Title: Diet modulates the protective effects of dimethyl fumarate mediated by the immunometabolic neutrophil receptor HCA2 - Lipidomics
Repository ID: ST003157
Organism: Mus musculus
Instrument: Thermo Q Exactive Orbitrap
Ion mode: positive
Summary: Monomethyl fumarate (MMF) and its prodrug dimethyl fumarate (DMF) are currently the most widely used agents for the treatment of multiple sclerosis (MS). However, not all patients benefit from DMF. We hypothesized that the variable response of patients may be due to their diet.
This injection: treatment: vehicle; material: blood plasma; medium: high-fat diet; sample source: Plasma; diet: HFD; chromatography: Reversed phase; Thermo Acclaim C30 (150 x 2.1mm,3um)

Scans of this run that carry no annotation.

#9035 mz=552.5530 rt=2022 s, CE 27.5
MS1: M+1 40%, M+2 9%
peak_mz:
492.4972 91.9508 462.2514
INTENSITY:
100 5 2

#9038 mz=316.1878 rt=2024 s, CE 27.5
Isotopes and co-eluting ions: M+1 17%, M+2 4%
peak_mz:
316.1891 91.9501 260.1238 256.2647 314.3632 292.0901 163.0015 77.9415 59.9483
INTENSITY:
100 5 4 4 4 4 3 3 3

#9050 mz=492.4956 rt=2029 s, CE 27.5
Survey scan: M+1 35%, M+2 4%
peak_mz:
492.4976 91.9495 139.1194 91.9543 236.2060 252.7214 219.8278
INTENSITY:
100 10 7 7 6 5 5

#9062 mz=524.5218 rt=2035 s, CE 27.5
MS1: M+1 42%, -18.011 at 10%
peak_mz:
464.4659 91.9523 405.8392
INTENSITY:
100 4 3

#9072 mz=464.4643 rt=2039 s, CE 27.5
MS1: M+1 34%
peak_mz:
464.4668 91.9510 457.9025 376.0044
INTENSITY:
100 10 5 4

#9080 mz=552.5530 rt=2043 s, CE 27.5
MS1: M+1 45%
peak_mz:
492.4973 552.5504
INTENSITY:
100 3

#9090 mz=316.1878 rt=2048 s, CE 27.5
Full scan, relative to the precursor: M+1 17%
peak_mz:
316.1891 256.2632 91.9521 175.9625 311.6828 99.0672 95.0348 86.9259 77.9666
INTENSITY:
100 6 5 4 3 3 3 3 3

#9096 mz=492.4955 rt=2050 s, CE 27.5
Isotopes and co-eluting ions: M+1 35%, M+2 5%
peak_mz:
492.4972 91.9533 91.9481 188.0519 181.8366 180.2278 51.0656
INTENSITY:
100 9 6 5 5 5 4

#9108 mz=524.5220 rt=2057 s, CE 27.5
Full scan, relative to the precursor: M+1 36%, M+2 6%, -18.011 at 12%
peak_mz:
464.4662 91.9495 524.5241
INTENSITY:
100 3 2

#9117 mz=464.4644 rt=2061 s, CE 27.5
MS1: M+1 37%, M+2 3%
peak_mz:
464.4659 91.9519 121.1124 182.8680 335.2664 190.8435 90.9521
INTENSITY:
100 9 4 4 4 3 3

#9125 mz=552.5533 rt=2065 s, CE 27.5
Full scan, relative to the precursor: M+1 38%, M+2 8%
peak_mz:
492.4973 91.9535 552.5474
INTENSITY:
100 4 3

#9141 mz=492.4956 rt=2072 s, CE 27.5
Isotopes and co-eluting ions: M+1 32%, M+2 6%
peak_mz:
492.4964 91.9515 238.0807 250.0852 425.0719 95.0030 100.0400
INTENSITY:
100 15 5 5 5 5 5

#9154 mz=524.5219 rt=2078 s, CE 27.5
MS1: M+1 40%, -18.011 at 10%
peak_mz:
464.4661 91.9490
INTENSITY:
100 2

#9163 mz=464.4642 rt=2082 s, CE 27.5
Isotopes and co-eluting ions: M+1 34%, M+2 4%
peak_mz:
464.4659 91.9527 233.1245 190.2204 96.1091
INTENSITY:
100 9 4 4 3

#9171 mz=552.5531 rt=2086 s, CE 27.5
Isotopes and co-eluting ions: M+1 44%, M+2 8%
peak_mz:
492.4973 91.9516
INTENSITY:
100 5

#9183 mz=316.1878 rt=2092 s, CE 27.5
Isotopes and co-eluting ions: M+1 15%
peak_mz:
316.1891 91.9536 256.2656 134.0299 196.2345 179.1800 158.0068 52.9196 66.9973
INTENSITY:
100 5 5 4 3 3 3 3 3

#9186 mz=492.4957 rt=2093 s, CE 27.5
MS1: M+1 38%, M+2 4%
peak_mz:
492.4968 91.9523 147.0699 145.1286 95.9557
INTENSITY:
100 15 5 5 5

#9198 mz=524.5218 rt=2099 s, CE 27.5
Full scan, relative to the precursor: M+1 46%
peak_mz:
464.4658 91.9495 91.9542
INTENSITY:
100 3 2

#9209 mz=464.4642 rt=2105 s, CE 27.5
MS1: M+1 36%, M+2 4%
peak_mz:
464.4659 91.9496 406.4370 91.9544 336.8041 348.1925 459.8857 198.1888 127.0021 52.0582
INTENSITY:
100 6 5 5 5 5 5 4 4 3

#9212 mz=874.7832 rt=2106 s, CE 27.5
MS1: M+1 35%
peak_mz:
91.9517 230.9060 752.5900 481.5793 467.3111
INTENSITY:
100 26 22 22 19

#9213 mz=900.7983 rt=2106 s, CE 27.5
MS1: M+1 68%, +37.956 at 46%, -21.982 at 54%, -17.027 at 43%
peak_mz:
91.9505 661.3219 515.0175 568.4988 89.9005 520.2302 108.0581 235.1770 73.1035
INTENSITY:
100 26 25 24 22 22 21 21 18

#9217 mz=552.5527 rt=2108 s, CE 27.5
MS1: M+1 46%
peak_mz:
492.4972 91.9502
INTENSITY:
100 4

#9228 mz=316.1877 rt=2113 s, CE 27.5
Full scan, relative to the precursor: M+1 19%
peak_mz:
316.1888 91.9524 266.8995 307.3450 103.0416
INTENSITY:
100 5 4 4 4

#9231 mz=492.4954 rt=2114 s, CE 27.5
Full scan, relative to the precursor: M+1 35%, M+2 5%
peak_mz:
492.4972 91.9512 393.0234
INTENSITY:
100 13 6

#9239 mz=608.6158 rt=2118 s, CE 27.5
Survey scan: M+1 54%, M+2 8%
peak_mz:
548.5604 91.9521 60.9508 420.8424 146.9375 190.0300 355.7462 437.2415 308.0663 270.7455
INTENSITY:
100 11 6 4 4 4 4 4 3 3

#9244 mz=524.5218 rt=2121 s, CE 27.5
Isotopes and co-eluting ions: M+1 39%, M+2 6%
peak_mz:
464.4660 91.9530
INTENSITY:
100 4

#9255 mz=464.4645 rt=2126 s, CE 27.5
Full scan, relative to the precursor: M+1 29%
peak_mz:
464.4659 91.9517 299.9104 285.1649 265.1472 198.1661 81.0229
INTENSITY:
100 8 4 4 3 3 3

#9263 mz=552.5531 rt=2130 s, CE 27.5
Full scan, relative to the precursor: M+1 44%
peak_mz:
492.4973 91.9544
INTENSITY:
100 3

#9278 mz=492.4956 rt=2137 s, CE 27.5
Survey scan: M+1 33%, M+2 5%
peak_mz:
492.4975 91.9489 203.0064 390.4789 108.9444 166.9242 316.2474 78.9800
INTENSITY:
100 10 6 5 5 5 5 4

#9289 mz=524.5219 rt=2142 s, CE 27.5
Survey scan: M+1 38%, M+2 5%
peak_mz:
464.4663 91.9535
INTENSITY:
100 3
